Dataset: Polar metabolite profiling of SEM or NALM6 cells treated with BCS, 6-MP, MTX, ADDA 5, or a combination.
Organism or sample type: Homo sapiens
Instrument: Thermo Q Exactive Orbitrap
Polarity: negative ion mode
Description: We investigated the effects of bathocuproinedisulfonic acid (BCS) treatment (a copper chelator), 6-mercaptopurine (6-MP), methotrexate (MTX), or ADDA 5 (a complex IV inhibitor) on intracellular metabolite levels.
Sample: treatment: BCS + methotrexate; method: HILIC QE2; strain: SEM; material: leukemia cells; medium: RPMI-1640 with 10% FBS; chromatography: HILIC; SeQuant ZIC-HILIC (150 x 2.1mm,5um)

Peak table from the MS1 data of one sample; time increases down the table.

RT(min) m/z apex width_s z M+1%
3.90 302.967 1.1e6 25 - -
3.90 257.949 8.2e5 9 - -
3.90 230.996 7.8e5 7 - -
3.90 383.950 7.1e5 12 - -
3.93 824.911 1.6e6 12 - -
3.93 206.991 1.4e6 7 - -
3.93 175.026 8.3e5 9 - -
3.93 854.884 7.8e5 6 - -
3.93 309.993 7.1e5 4 - -
3.95 258.008 1.7e6 6 - -
3.95 153.990 1.6e6 7 - -
3.95 155.964 1.1e6 7 - -
3.95 416.947 1.0e6 12 - -
3.95 113.962 1.0e6 25 - -
3.95 258.015 9.6e5 7 - -
3.95 257.942 9.1e5 4 - -
3.95 140.052 7.9e5 6 - -
3.95 263.972 6.2e5 10 - -
3.95 586.993 5.7e5 7 - -
3.98 823.915 2.0e6 32 - -
3.98 109.988 7.8e5 7 - -
3.98 260.002 5.5e5 3 - -
4.00 259.096 6.8e5 6 - -
4.00 164.019 2.1e6 23 - -
4.00 812.923 1.7e6 14 - -
4.00 247.977 1.4e6 5 - -
4.00 92.014 1.4e6 42 - -
4.00 307.126 1.0e6 12 - -
4.00 108.996 9.7e5 19 - -
4.00 594.979 9.2e5 7 - -
4.00 291.949 7.6e5 18 - -
4.03 395.008 1.8e6 22 - -
4.03 257.955 1.7e6 8 - -
4.03 153.989 1.4e6 6 - -
4.03 258.024 1.4e6 10 - -
4.03 87.996 1.4e6 12 - -
4.03 151.052 1.1e6 6 - -
4.03 185.961 1.1e6 39 - -
4.03 258.012 1.0e6 7 - -
4.03 310.977 7.8e5 17 - -
4.05 139.024 1.9e6 16 - -
4.05 290.957 7.3e5 9 - -
4.10 229.975 2.0e6 6 - -
4.10 257.951 1.8e6 10 - -
4.10 151.995 1.4e6 9 - -
4.10 125.999 1.3e6 13 - -
4.10 352.981 1.2e6 14 - -
4.10 258.028 1.1e6 7 - -
4.10 108.004 1.1e6 22 - -
4.10 302.966 8.4e5 3 - -
4.12 153.990 2.1e6 16 - -
4.12 189.980 2.1e6 13 - -
4.12 129.032 1.5e6 14 - -
4.12 154.995 9.5e5 7 - -
4.12 139.030 8.3e5 12 - -
4.15 140.991 1.7e6 12 - -
4.15 227.011 1.1e6 6 - -
4.15 394.908 1.0e6 14 - -
4.15 227.000 9.6e5 4 - -
4.15 259.097 9.2e5 7 - -
4.17 246.969 1.3e6 13 - -
4.17 257.938 1.3e6 8 - -
4.19 273.969 5.7e5 6 - -
4.19 257.951 1.7e6 8 - -
4.19 147.016 1.7e6 7 - -
4.19 242.005 1.2e6 14 - -
4.19 307.125 1.1e6 6 - -
4.21 395.941 1.1e6 29 - -
4.22 233.977 1.5e6 13 - -
4.22 394.923 1.5e6 23 - -
4.24 259.963 1.6e6 4 - -
4.24 309.993 9.0e5 4 - -
4.27 218.991 1.8e6 7 - -
4.27 229.999 1.7e6 15 - -
4.27 395.022 1.5e6 11 - -
4.27 259.872 1.3e6 4 - -
4.27 153.008 9.7e5 6 - -
4.29 257.947 2.0e6 8 - -
4.29 114.970 1.5e6 7 - -
4.29 306.844 1.4e6 33 - -
4.29 307.009 1.1e6 13 - -
4.29 244.007 9.9e5 22 - -
4.29 231.997 9.3e5 10 - -
4.31 128.965 1.9e6 10 - -
4.31 233.978 1.6e6 4 - -
4.31 260.090 1.1e6 7 - -
4.31 288.974 1.0e6 6 - -
4.33 303.984 6.0e5 19 - -
4.36 823.915 2.1e6 9 - -
4.36 275.012 1.5e6 23 - -
4.36 263.991 1.3e6 6 - -
4.36 261.990 1.3e6 14 - -
4.36 217.983 1.2e6 6 - -
4.36 246.969 1.2e6 13 - -
4.36 259.868 1.0e6 6 - -
4.36 286.971 9.9e5 3 - -
4.39 140.052 1.6e6 19 - -
4.39 88.106 1.2e6 7 - -
4.41 189.980 2.1e6 12 - -
4.41 153.989 1.9e6 9 - -
4.41 230.996 1.8e6 14 - -
4.41 274.000 1.4e6 6 - -
4.41 76.748 1.3e6 35 - -
4.41 220.975 1.2e6 6 - -
4.41 121.042 1.2e6 6 - -
4.43 394.923 1.8e6 4 - -
4.43 394.915 1.5e6 13 - -
4.43 147.016 1.4e6 6 - -
4.43 227.000 1.2e6 6 - -
4.43 230.976 1.2e6 7 - -
4.43 261.958 1.2e6 3 - -
4.46 306.844 1.7e6 6 - -
4.46 258.029 1.6e6 7 - -
4.46 309.993 1.5e6 5 - -
4.46 257.943 1.4e6 8 - -
4.46 153.947 9.8e5 6 - -
4.51 307.129 1.8e6 22 - -
4.51 259.966 1.7e6 7 - -
4.51 227.011 1.4e6 9 - -
4.51 310.985 9.5e5 9 - -
4.53 339.961 1.8e6 3 - -
4.53 257.947 1.6e6 12 - -
4.53 352.981 1.5e6 7 - -
4.53 395.022 1.5e6 7 - -
4.53 259.869 1.2e6 3 - -
4.53 302.014 8.9e5 6 - -
4.55 263.972 1.4e6 12 - -
4.58 140.992 2.1e6 14 - -
4.58 151.995 2.1e6 19 - -
4.60 261.990 2.2e6 17 - -
4.60 139.031 2.0e6 27 - -
4.60 244.007 1.8e6 6 - -
4.60 306.845 1.7e6 3 - -
4.60 88.106 1.5e6 13 - -
4.60 260.094 1.2e6 25 - -
4.62 395.941 1.5e6 14 - -
4.63 229.999 2.1e6 4 - -
4.63 258.030 1.8e6 11 - -
4.63 307.128 1.8e6 6 - -
4.63 200.984 1.8e6 12 - -
4.65 259.095 1.4e6 20 - -
4.67 382.947 1.2e6 6 - -
4.70 257.951 2.0e6 12 - -
4.70 309.993 1.8e6 16 - -
4.72 305.978 1.7e6 40 - -
4.72 156.002 1.9e6 7 - -
4.72 288.974 1.1e6 7 - -
4.75 260.096 1.4e6 3 - -
4.75 177.003 1.3e6 9 - -
4.77 306.843 2.0e6 12 - -
4.77 140.052 1.9e6 17 - -
4.77 244.007 1.9e6 7 - -
4.77 294.960 1.4e6 7 - -
4.79 395.015 1.7e6 16 - -
4.84 289.983 6.7e5 6 - -
4.84 310.986 1.5e6 4 - -
4.86 259.963 2.0e6 23 - -
4.87 154.995 2.2e6 12 - -
4.89 218.991 2.1e6 9 - -
4.89 205.992 1.7e6 7 - -
4.89 286.971 1.5e6 12 - -
4.92 156.002 2.0e6 9 - -
4.92 153.947 1.5e6 9 - -
4.92 394.885 1.4e6 7 - -
4.92 129.021 1.2e6 6 - -
4.92 395.759 1.2e6 4 - -
4.94 141.986 1.6e6 9 - -
4.99 258.024 1.9e6 6 - -
4.99 246.970 1.7e6 3 - -
4.99 258.873 1.6e6 12 - -
4.99 78.906 1.5e6 22 - -
4.99 289.983 1.5e6 7 - -
5.01 257.935 2.2e6 14 - -
5.04 88.107 2.1e6 12 - -
5.04 307.131 2.0e6 3 - -
5.04 306.957 1.5e6 7 - -
5.04 259.873 1.5e6 13 - -
5.06 152.986 2.2e6 10 - -
5.06 258.020 2.0e6 25 - -
5.06 321.985 1.8e6 19 - -
5.06 217.982 1.5e6 7 - -
5.08 307.009 1.6e6 36 - -
5.08 261.224 1.1e6 77 - -
5.08 152.985 2.2e6 10 - -
5.08 275.013 1.9e6 4 - -
5.08 259.095 1.4e6 7 - -
5.11 310.986 1.9e6 4 - -
5.11 259.966 1.9e6 14 - -
5.11 88.106 1.9e6 10 - -
5.11 155.977 1.6e6 9 - -
5.11 263.992 1.5e6 3 - -
5.11 244.007 1.2e6 10 - -
5.13 306.841 1.7e6 6 - -
5.13 273.969 1.9e6 4 - -
5.18 395.046 1.8e6 14 - -
5.20 303.984 8.3e5 16 - -
5.21 139.031 1.6e6 6 - -
5.21 260.095 9.4e5 16 - -
5.23 198.015 2.1e6 10 - -
5.23 307.009 2.0e6 4 - -
